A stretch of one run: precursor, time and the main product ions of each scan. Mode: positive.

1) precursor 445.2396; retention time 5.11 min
(436.9058,4%), (429.1095,47%), (428.3258,5%), (427.2733,14%), (387.2749,4%), (385.2737,93%), (371.2455,100%), (367.2764,6%), (353.3029,3%), (327.2882,18%), (325.3599,3%), (313.1829,82%), (311.2519,18%), (307.2531,3%), (297.0120,3%), (287.1957,3%), (267.1247,5%), (255.1373,18%), (253.1141,43%), (239.1721,8%), (237.1273,8%), (197.1522,14%), (195.0372,49%), (183.0826,4%), (181.0058,15%), (139.0558,8%), (136.9545,11%), (123.0611,4%)

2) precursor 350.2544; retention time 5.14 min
(334.2680,4%), (333.2268,22%), (332.2232,66%), (318.2604,8%), (316.2488,5%), (315.2188,4%), (314.2416,18%), (304.2716,11%), (294.3182,4%), (293.1942,17%), (292.2960,100%), (264.3069,9%), (263.0211,4%), (262.3233,4%), (251.1933,6%), (250.1477,4%), (249.1398,4%), (238.1472,6%), (233.9931,4%), (224.0731,17%), (220.1177,7%), (210.0914,4%), (208.2637,5%), (194.0695,5%), (180.1512,9%), (177.9438,6%), (101.0052,4%), (100.1053,6%)

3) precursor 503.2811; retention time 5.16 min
(495.2559,4%), (485.2000,10%), (445.4274,4%), (443.2802,48%), (429.2268,100%), (425.2917,4%), (385.2496,8%), (383.2772,14%), (371.2019,59%), (369.2261,36%), (365.2167,11%), (355.1981,6%), (325.2442,10%), (313.1302,13%), (311.1205,62%), (307.3073,4%), (297.2122,14%), (295.1446,9%), (293.0840,4%), (255.1357,10%), (253.0625,67%), (239.0975,21%), (235.1296,7%), (197.0491,8%), (194.9915,57%), (181.0493,18%), (138.9197,5%), (137.0358,6%)

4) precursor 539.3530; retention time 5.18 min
(530.6661,4%), (522.2048,11%), (521.2546,15%), (506.1695,3%), (494.8711,3%), (481.3202,30%), (479.1277,7%), (465.2966,5%), (463.2541,100%), (445.3189,59%), (429.3373,5%), (427.3396,12%), (411.4060,6%), (410.3797,3%), (409.2701,9%), (393.2719,4%), (352.3788,3%), (273.1835,4%), (255.1281,4%), (215.0022,82%), (195.1138,4%), (181.0009,30%), (179.1122,3%), (157.0231,11%), (140.9469,4%), (139.0590,4%), (136.9832,7%), (123.0380,20%)

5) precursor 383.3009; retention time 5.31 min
(366.1818,7%), (365.2562,32%), (351.2620,10%), (348.2901,6%), (347.2651,5%), (325.2182,100%), (323.1668,36%), (311.2716,5%), (309.1613,24%), (305.2100,6%), (295.2122,22%), (283.1857,3%), (267.1613,11%), (265.1425,15%), (253.0951,6%), (251.0783,48%), (247.2440,6%), (239.0767,4%), (235.1735,6%), (221.1400,5%), (211.1017,6%), (209.0496,5%), (196.1545,4%), (195.1682,9%), (193.0751,7%), (181.1465,7%), (179.0729,4%), (123.0075,4%)

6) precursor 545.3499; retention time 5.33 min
(536.7385,25%), (528.2000,100%), (527.2786,100%), (518.9097,23%), (513.4770,32%), (509.5553,18%), (502.2921,26%), (501.2900,68%), (497.2321,25%), (487.2732,28%), (486.1178,20%), (485.1440,87%), (483.2262,21%), (471.3849,62%), (469.2833,33%), (461.1258,28%), (457.2682,66%), (431.3096,27%), (429.3914,94%), (413.3516,53%), (411.3349,23%), (407.3943,24%), (353.1140,41%), (295.2477,56%), (283.2028,22%), (277.2361,19%), (255.1393,22%), (253.2485,29%)

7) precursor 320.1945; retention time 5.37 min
(303.2141,100%), (302.2595,64%), (285.2583,22%), (274.1771,3%), (273.3339,5%), (272.2918,4%), (267.1566,5%), (264.1862,12%), (263.2593,8%), (251.2442,3%), (246.1817,9%), (245.0295,17%), (237.1954,25%), (236.2362,4%), (227.0950,15%), (219.1534,3%), (195.1084,7%), (185.1097,8%), (167.0367,7%), (157.2027,5%), (139.0395,6%), (125.1520,7%), (123.1107,8%), (115.1325,4%), (113.0415,8%), (99.0850,6%), (97.0484,12%), (95.1133,3%)

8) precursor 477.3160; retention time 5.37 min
(471.7363,36%), (454.4911,34%), (378.2445,67%), (353.7713,35%), (285.7174,34%), (271.2022,51%), (217.9556,33%), (140.1439,100%), (139.9127,35%), (131.0676,36%), (100.1122,72%)

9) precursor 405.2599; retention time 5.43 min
(389.4201,4%), (388.2625,29%), (387.2135,58%), (377.4139,6%), (373.3503,6%), (370.4191,6%), (369.3935,10%), (363.6702,5%), (361.0572,4%), (360.2107,100%), (359.2799,27%), (347.2831,14%), (346.3109,5%), (345.2726,21%), (331.9893,5%), (330.1523,4%), (329.0312,6%), (321.2076,6%), (306.2811,8%), (305.2722,6%), (304.2031,69%), (292.2752,6%), (271.1758,4%), (267.1955,4%), (254.1692,6%), (253.1413,4%), (251.1720,6%), (140.0951,10%)

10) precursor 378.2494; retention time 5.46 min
(360.2283,100%), (332.2354,6%), (292.2018,41%), (277.1544,3%), (119.1378,2%)

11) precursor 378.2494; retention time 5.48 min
(361.2203,15%), (360.2411,97%), (346.1959,4%), (343.2596,5%), (336.2747,2%), (332.2575,3%), (315.2927,3%), (304.2217,2%), (293.1426,2%), (292.1447,100%), (277.1619,2%), (183.0347,2%), (157.0717,3%), (113.0388,3%)

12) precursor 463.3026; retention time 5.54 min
(446.2347,71%), (445.2775,100%), (428.3766,7%), (427.3038,10%), (419.1068,13%), (407.1620,8%), (406.0452,6%), (405.2311,64%), (403.1955,16%), (391.2501,6%), (387.2945,37%), (369.2964,26%), (365.2166,7%), (364.3216,22%), (363.1232,8%), (351.1809,8%), (347.2873,6%), (273.2655,9%), (255.1685,10%), (251.1987,7%), (215.1284,15%), (181.0411,13%), (172.0988,17%), (171.1678,31%), (157.0964,18%), (144.1186,7%), (140.1345,7%), (139.0869,11%)

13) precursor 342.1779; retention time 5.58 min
(325.2230,75%), (324.3264,100%), (310.1913,35%), (307.1693,15%), (306.2485,14%), (297.1852,13%), (296.2596,18%), (293.0152,9%), (289.2039,17%), (286.1277,8%), (284.0607,9%), (282.3148,14%), (279.1149,16%), (278.2171,34%), (267.2386,8%), (255.2568,13%), (254.1023,10%), (250.1696,9%), (244.2057,9%), (235.1298,8%), (215.1352,10%), (200.9512,13%), (195.1487,26%), (185.9839,11%), (183.1611,19%), (147.1160,13%), (123.0727,8%), (90.9960,20%)

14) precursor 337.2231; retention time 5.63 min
(320.1955,23%), (319.2590,23%), (305.1694,5%), (292.1772,100%), (291.2104,2%), (279.0855,11%), (277.1612,5%), (263.2765,2%), (259.1179,2%), (237.0995,2%), (231.1330,3%), (185.0290,2%)

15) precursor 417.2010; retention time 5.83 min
(409.2744,23%), (400.3292,27%), (399.3024,100%), (385.3181,30%), (382.3100,18%), (381.3008,31%), (373.4114,11%), (372.4498,19%), (371.2441,18%), (370.2539,7%), (361.2793,9%), (359.2796,29%), (358.1680,8%), (357.2007,19%), (355.2615,6%), (340.6709,10%), (332.2355,22%), (329.3429,9%), (327.2232,8%), (305.2805,10%), (297.3675,6%), (285.2142,17%), (239.2516,6%), (179.1645,7%), (172.9254,10%), (154.8882,9%), (138.0135,7%), (126.0941,15%)

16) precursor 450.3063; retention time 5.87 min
(442.3538,3%), (433.3370,19%), (432.3607,25%), (431.4700,2%), (415.1890,3%), (414.3080,4%), (406.3238,3%), (405.2841,6%), (395.1466,3%), (394.1257,11%), (393.0331,8%), (392.2198,100%), (391.2262,11%), (387.2943,6%), (376.3044,5%), (374.2160,4%), (369.2984,2%), (356.4137,3%), (351.2196,4%), (350.2863,4%), (322.2880,3%), (320.3481,2%), (293.1195,2%), (292.1850,8%), (284.2464,2%), (226.2540,2%), (188.1074,2%), (123.0469,4%)

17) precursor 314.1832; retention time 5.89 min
(297.2508,90%), (296.2548,100%), (290.9910,6%), (279.2744,25%), (278.1150,19%), (269.1957,16%), (259.2207,9%), (258.1934,6%), (255.1668,17%), (254.2855,31%), (251.2094,8%), (240.1496,22%), (216.1100,25%), (214.2567,6%), (202.9503,8%), (198.0958,14%), (197.0168,12%), (196.1176,7%), (187.0437,15%), (186.1037,25%), (169.1785,6%), (142.1572,6%), (140.0905,10%), (138.1754,9%), (137.0821,9%), (129.0416,14%), (128.1079,37%), (85.0252,7%)

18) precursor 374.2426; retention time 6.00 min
(357.1965,21%), (356.3158,23%), (355.3894,3%), (346.3151,3%), (329.2057,4%), (319.0781,100%), (318.1761,5%), (316.1525,2%), (311.1276,5%), (292.2178,5%), (291.1518,16%), (290.1890,7%), (263.0409,8%), (255.0675,3%)

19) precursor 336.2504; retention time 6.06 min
(319.3333,25%), (318.2239,100%), (308.2750,17%), (304.2404,8%), (301.2664,4%), (300.3311,7%), (294.0760,3%), (290.2131,4%), (280.0310,5%), (279.1848,3%), (278.2194,7%), (276.2124,5%), (274.1798,2%), (262.1349,3%), (253.1206,3%), (252.1752,32%), (248.1651,2%), (235.0767,2%), (234.2097,3%), (225.1828,3%), (204.1676,7%), (178.1296,2%), (155.0858,2%), (139.0384,2%), (124.0577,2%)

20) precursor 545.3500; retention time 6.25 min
(536.7535,16%), (528.3745,51%), (527.2804,32%), (501.9692,18%), (487.2854,57%), (485.2986,70%), (471.4062,99%), (461.1556,17%), (457.2826,22%), (429.2654,100%), (427.2957,13%), (425.4021,49%), (415.3649,18%), (413.3745,43%), (411.3174,40%), (407.2863,20%), (397.3320,15%), (369.3160,47%), (367.1762,13%), (355.3339,22%), (353.3188,71%), (349.3736,15%), (339.2336,17%), (327.1131,19%), (297.2270,30%), (295.2213,57%), (253.1333,29%), (237.1336,65%)

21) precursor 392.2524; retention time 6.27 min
(374.2636,26%), (373.2603,2%), (308.2159,61%), (307.2128,27%), (292.2019,100%), (290.2056,22%), (289.2022,12%)

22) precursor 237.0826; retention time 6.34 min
(219.1236,100%), (201.2471,2%), (195.0026,56%), (191.1682,3%), (179.0994,7%), (177.0847,3%), (163.1313,3%), (123.0296,2%), (115.0037,18%), (97.1239,2%)

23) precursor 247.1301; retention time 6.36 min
(230.1120,6%), (229.0942,100%), (219.0699,96%), (217.1161,2%), (211.1006,5%), (205.0047,27%), (203.1256,10%), (201.0549,24%), (190.9848,12%), (189.1493,7%), (186.9919,13%), (177.0270,12%), (175.0693,5%), (173.0542,12%), (171.1268,3%), (165.1256,3%), (163.1038,14%), (151.1083,8%), (149.0008,44%), (147.1019,3%), (137.0199,3%), (135.0500,6%), (125.0457,13%), (124.0723,4%), (123.0153,5%), (121.1492,4%), (113.0375,3%), (109.1206,5%)

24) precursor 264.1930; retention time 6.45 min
(264.1935,100%), (247.1695,2%), (246.1853,2%), (232.1338,1%), (222.9768,4%), (218.1281,1%), (202.1310,1%), (201.1272,1%), (190.1326,1%), (190.0962,1%), (189.0912,1%), (184.0839,1%), (183.0807,2%), (175.1118,1%), (165.0700,1%), (150.0631,4%), (149.0597,4%), (109.1013,1%)

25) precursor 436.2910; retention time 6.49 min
(419.2387,36%), (418.3190,100%), (405.9993,6%), (400.4319,4%), (392.3588,39%), (391.4054,19%), (381.3294,4%), (379.2725,9%), (378.3145,38%), (376.2412,9%), (373.3259,22%), (372.4350,4%), (365.3049,5%), (363.3668,4%), (361.4166,5%), (352.3508,4%), (351.1981,4%), (335.3240,4%), (332.2515,4%), (325.0258,6%), (307.2673,6%), (306.2103,5%), (293.1869,4%), (292.2730,8%), (277.1865,7%), (233.1210,4%), (160.0787,5%), (142.1357,5%)

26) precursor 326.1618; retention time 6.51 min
(311.3451,6%), (309.2281,84%), (308.2531,100%), (298.2887,16%), (294.2329,11%), (291.1916,15%), (290.2872,27%), (281.2980,6%), (280.2936,7%), (267.2671,8%), (266.1883,4%), (254.2640,7%), (251.1635,4%), (243.0859,36%), (240.2429,3%), (238.2325,3%), (237.2204,3%), (236.2337,4%), (228.2314,3%), (226.1693,5%), (225.2590,6%), (220.2686,4%), (219.0991,24%), (211.2025,3%), (210.2468,4%), (195.1805,4%), (170.1456,11%), (154.1095,3%)

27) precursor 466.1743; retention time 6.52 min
(449.1482,10%), (393.0865,100%), (337.0239,19%)

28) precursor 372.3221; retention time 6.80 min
(357.6704,2%), (356.2503,4%), (355.2649,33%), (354.3468,33%), (336.4099,5%), (334.3692,6%), (330.1404,3%), (329.1182,2%), (328.2986,2%), (327.2367,15%), (316.2906,4%), (314.3273,5%), (312.2789,9%), (309.2604,4%), (298.2295,4%), (296.3386,9%), (295.2778,2%), (289.2369,21%), (288.1977,100%), (283.3233,2%), (270.2923,5%), (259.2283,2%), (256.2249,5%), (255.2490,2%), (254.2750,3%), (240.2657,7%), (239.2343,2%), (185.2069,3%)

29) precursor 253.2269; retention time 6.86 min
(236.2630,6%), (235.1679,100%), (225.2836,9%), (221.1796,3%), (218.2248,4%), (217.1469,18%), (210.9960,11%), (207.2019,6%), (197.2229,8%), (196.2480,4%), (195.0990,14%), (193.0918,12%), (189.1881,2%), (183.1144,4%), (179.0948,3%), (177.1001,5%), (175.1383,3%), (171.1477,3%), (169.0757,4%), (167.0843,2%), (163.0808,3%), (153.1477,3%), (139.1342,2%), (137.0526,3%), (123.0427,5%), (113.0319,4%), (111.0741,2%), (109.0581,2%)

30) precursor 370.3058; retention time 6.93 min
(353.2768,71%), (352.2210,100%), (338.3219,7%), (335.1885,9%), (334.2784,72%), (332.2404,17%), (329.0708,46%), (328.1586,6%), (326.2300,12%), (325.2340,6%), (324.2847,11%), (313.2737,11%), (312.2737,23%), (311.2589,23%), (310.2889,31%), (309.2738,14%), (307.2970,6%), (296.2068,11%), (294.2488,19%), (286.0939,19%), (257.0316,7%), (255.0838,15%), (253.1993,8%), (239.1773,7%), (237.1552,7%), (235.0405,7%), (231.0911,6%), (195.1030,9%)

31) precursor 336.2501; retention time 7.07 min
(319.2563,9%), (318.2188,100%), (308.2717,2%), (290.2207,2%), (280.2004,2%), (278.2086,4%), (276.1143,4%), (275.1406,3%), (252.2053,18%), (251.2170,2%), (222.1263,2%), (206.1053,2%), (158.0270,2%)

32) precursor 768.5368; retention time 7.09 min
(753.1129,14%), (751.4755,37%), (750.5325,19%), (739.1952,9%), (733.3887,10%), (730.3029,9%), (728.6433,9%), (724.4026,12%), (715.1986,9%), (711.3635,13%), (709.6091,13%), (708.9938,12%), (708.1310,16%), (683.1255,17%), (670.6002,68%), (667.4261,9%), (652.4737,12%), (627.7172,9%), (532.1415,9%), (506.3973,8%), (503.5292,10%), (487.1968,11%), (485.3833,25%), (465.3804,36%), (393.3813,100%), (385.2552,9%), (376.3378,13%), (361.3464,9%)

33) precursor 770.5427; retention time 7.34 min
(757.5970,51%), (753.5488,100%), (752.8060,39%), (752.1449,30%), (735.5233,26%), (717.5182,20%), (710.2051,45%), (709.0582,16%), (697.5046,32%), (694.4482,18%), (690.9019,20%), (689.3498,27%), (685.3901,31%), (673.4458,17%), (672.4705,32%), (649.2835,28%), (646.8514,18%), (641.3904,20%), (563.5836,17%), (509.2341,24%), (487.3459,38%), (486.2283,21%), (485.2251,30%), (399.4352,17%), (398.2245,31%), (395.2937,58%), (394.3755,23%), (378.3275,33%)

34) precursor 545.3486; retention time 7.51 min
(528.1918,20%), (527.4171,75%), (526.6779,24%), (510.2782,13%), (509.1701,20%), (507.3469,11%), (501.0426,16%), (487.2738,54%), (485.3319,96%), (471.3562,23%), (462.9996,15%), (460.0824,13%), (457.3600,47%), (433.2934,11%), (429.4359,42%), (415.4195,11%), (377.2797,26%), (376.2369,96%), (371.3480,16%), (369.3608,17%), (351.3240,12%), (312.9896,11%), (295.2437,12%), (293.2361,11%), (239.2344,17%), (199.0382,16%), (170.0484,100%), (169.1321,19%)

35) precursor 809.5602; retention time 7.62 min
(792.4286,9%), (791.3502,13%), (782.8496,6%), (773.3986,4%), (770.4886,6%), (762.7512,7%), (750.3672,7%), (724.3207,7%), (723.4683,14%), (722.5281,6%), (712.6652,9%), (701.3004,5%), (671.2272,4%), (664.6445,6%), (661.9895,7%), (625.6349,9%), (624.9004,8%), (603.6807,9%), (553.2717,4%), (531.2921,6%), (530.3682,4%), (524.6841,5%), (498.1669,6%), (482.6687,5%), (477.1083,5%), (434.2054,100%), (433.2186,25%), (208.0336,16%)

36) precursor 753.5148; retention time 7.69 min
(675.5503,2%), (534.6873,2%), (378.2660,51%), (377.2624,100%), (376.2595,55%), (314.8129,2%), (304.9382,2%)

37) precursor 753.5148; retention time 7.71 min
(378.2637,57%), (377.2698,100%), (376.2603,56%)

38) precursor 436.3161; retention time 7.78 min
(419.3557,21%), (418.2424,42%), (401.4242,4%), (400.2775,2%), (392.1133,2%), (391.4425,3%), (380.2177,5%), (379.3535,5%), (378.3342,39%), (377.2924,100%), (376.3282,31%), (375.3922,2%), (351.0988,5%), (334.2206,5%), (328.3282,4%), (325.0410,4%), (322.7626,4%), (321.8186,4%), (318.3710,2%), (314.2334,2%), (278.1421,2%), (272.2989,2%), (223.1491,2%), (195.0438,2%)

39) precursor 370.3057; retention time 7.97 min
(334.2353,100%), (332.2223,5%), (195.0362,12%), (156.1237,4%), (128.9259,4%), (102.0169,3%)

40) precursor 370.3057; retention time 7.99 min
(353.2163,27%), (352.1824,51%), (338.3842,3%), (335.3360,8%), (334.2365,100%), (332.2807,9%), (329.1185,11%), (325.2352,3%), (313.2528,8%), (312.2201,14%), (310.1514,10%), (297.2617,8%), (296.3413,4%), (295.2547,3%), (294.2752,5%), (285.2114,3%), (282.2417,7%), (281.2615,3%), (273.1809,4%), (269.1772,8%), (255.2847,4%), (239.2398,6%), (208.1100,3%), (198.0728,6%), (195.1135,4%), (170.1573,4%), (165.0776,4%), (140.0577,3%)

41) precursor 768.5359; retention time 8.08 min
(752.4285,3%), (751.5642,100%), (750.7071,16%), (749.9330,5%), (738.2866,5%), (707.2144,3%), (706.4748,5%), (692.7285,3%), (683.2798,3%), (681.1812,8%), (670.7319,8%), (629.8181,4%), (627.6629,4%), (610.5048,2%), (505.4802,5%), (503.3762,2%), (495.5118,3%), (485.2765,2%), (465.3612,9%), (409.4586,2%), (393.3726,86%), (392.4247,5%), (391.3206,4%), (376.3950,62%), (349.3722,3%), (292.2003,3%)

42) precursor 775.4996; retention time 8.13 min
(400.2474,60%), (399.2446,100%), (398.2415,59%)

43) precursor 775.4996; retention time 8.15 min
(400.2762,66%), (399.2971,100%), (398.3005,64%)

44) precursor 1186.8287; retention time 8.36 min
(1168.6304,12%), (1160.6135,53%), (1143.9554,58%), (1129.3236,19%), (1127.6129,27%), (1126.6554,84%), (1125.4889,27%), (1116.1260,10%), (1102.1077,15%), (1100.5547,20%), (1099.6632,100%), (1069.0592,9%), (1047.9050,12%), (1046.6670,14%), (983.2651,52%), (930.6915,22%), (928.4362,28%), (902.1223,20%), (890.4924,19%), (870.6375,46%), (537.2911,14%), (495.4461,37%), (477.1981,37%), (300.3215,49%)

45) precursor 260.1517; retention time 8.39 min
(245.2009,47%), (243.2052,62%), (242.2819,100%), (241.2481,56%), (232.1458,9%), (231.1623,7%), (228.2722,9%), (224.2306,12%), (219.0283,13%), (218.0863,51%), (217.2380,8%), (216.1790,12%), (215.1689,19%), (213.2214,8%), (204.1167,24%), (203.1443,29%), (202.2029,7%), (200.0511,8%), (187.0765,6%), (185.1488,9%), (177.1161,16%), (176.1661,12%), (175.2007,19%), (161.1922,28%), (148.9517,7%), (148.0421,7%), (145.0927,8%), (133.0903,8%)

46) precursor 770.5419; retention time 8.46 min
(753.5957,100%), (752.2399,92%), (751.1266,39%), (743.4055,56%), (738.5056,40%), (735.5439,57%), (728.1692,32%), (712.4915,45%), (711.3549,33%), (710.4919,60%), (708.2213,51%), (683.3220,46%), (672.4612,36%), (656.7964,53%), (629.7123,56%), (624.7655,32%), (573.2125,33%), (532.1840,32%), (531.3466,58%), (481.2763,35%), (466.3574,37%), (465.3010,69%), (398.4011,38%), (395.2206,39%), (394.2696,52%), (377.3990,31%), (345.0623,60%), (224.2325,37%)

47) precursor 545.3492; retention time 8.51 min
(536.9344,9%), (528.2948,22%), (527.2787,14%), (513.5341,10%), (509.9660,9%), (489.1745,12%), (487.2460,32%), (486.3809,9%), (485.3649,100%), (471.4069,14%), (467.5668,11%), (459.3279,5%), (457.3255,10%), (439.2268,5%), (433.4140,6%), (429.2573,10%), (413.3384,27%), (394.2966,9%), (383.3314,8%), (377.3896,6%), (376.2574,50%), (373.3293,7%), (371.2127,7%), (355.3210,8%), (341.2247,6%), (315.0507,6%), (257.0981,8%), (170.1668,45%)

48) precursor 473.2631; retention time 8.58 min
(381.6930,11%), (374.2439,100%), (361.1545,14%), (308.1974,9%), (104.0788,10%), (98.0805,12%), (97.0756,38%), (95.1158,10%)

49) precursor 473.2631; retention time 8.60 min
(464.9579,9%), (456.2556,71%), (455.2213,94%), (447.0516,13%), (441.3864,12%), (438.4339,14%), (437.3760,12%), (429.3598,15%), (428.4731,10%), (417.3264,59%), (416.1342,9%), (415.3559,16%), (414.3596,10%), (413.2859,51%), (410.8493,7%), (408.3173,8%), (401.3463,7%), (399.4259,9%), (397.0234,7%), (388.3159,13%), (383.3616,7%), (376.4043,9%), (374.4088,100%), (353.3041,14%), (341.3286,8%), (267.1257,8%), (255.1708,8%), (97.1157,8%)

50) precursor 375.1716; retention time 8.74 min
(358.2702,9%), (357.3130,2%), (319.1365,100%), (302.1961,6%), (293.1819,12%), (263.0324,3%)

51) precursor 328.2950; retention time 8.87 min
(310.1527,68%), (290.9808,30%), (255.1950,33%), (226.8860,55%), (207.8580,27%), (206.0897,88%), (205.0864,45%), (180.1094,87%), (179.1044,100%), (177.0909,27%), (149.0593,49%), (134.0052,22%), (127.8448,26%), (105.0338,76%), (98.9842,46%), (91.0292,23%)

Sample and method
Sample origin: Homo sapiens
Acquired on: LTQ Orbitrap Velos
Material: Calu-3 2B4 cells
Method: lipidomics, positive mode
Treatment: mock infection
Time: 12 hours
Data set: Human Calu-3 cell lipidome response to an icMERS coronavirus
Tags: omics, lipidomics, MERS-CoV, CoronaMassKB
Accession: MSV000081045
